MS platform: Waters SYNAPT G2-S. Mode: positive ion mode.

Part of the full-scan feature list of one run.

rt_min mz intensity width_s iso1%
0.38 297.8331 2.8e2 16 -
0.51 258.8857 6.0e2 20 -
0.51 180.8905 2.8e2 23 -
0.57 285.8761 3.9e2 20 -
0.77 182.0579 7.8e2 29 -
0.91 478.1035 1.6e3 20 -
0.91 262.1342 9.4e2 12 -
0.99 181.0094 1.6e3 12 -
0.99 300.0061 1.5e3 15 -
0.99 113.9399 1.4e3 17 -
0.99 220.9670 1.3e3 25 -
0.99 238.9538 1.2e3 20 -
0.99 294.0026 1.1e3 20 -
0.99 178.9331 1.0e3 29 -
0.99 226.9406 8.8e2 15 -
0.99 167.9741 6.9e2 69 -
0.99 299.9823 6.5e2 25 -
0.99 181.9414 5.0e2 33 -
1.05 484.1139 1.5e3 20 -
1.05 180.0999 1.4e3 12 -
1.05 158.1298 1.3e3 20 -
1.05 154.0249 1.2e3 25 -
1.05 298.5682 1.2e3 20 -
1.05 136.9313 9.1e2 33 -
1.05 275.5662 8.6e2 20 -
1.05 265.0232 8.4e2 20 -
1.05 126.9475 8.2e2 24 -
1.05 179.9408 7.6e2 37 -
1.05 193.9303 7.5e2 53 -
1.05 197.0043 6.7e2 20 -
1.05 153.9106 5.2e2 24 -
1.05 169.9661 5.0e2 44 -
1.11 100.9913 1.1e3 20 -
1.11 241.0126 9.1e2 15 -
1.11 408.0355 8.9e2 24 -
1.11 226.0439 8.6e2 20 -
1.11 123.3072 8.2e2 28 -
1.11 250.1540 7.7e2 20 -
1.11 135.0032 7.0e2 15 -
1.11 211.1013 5.8e2 20 -
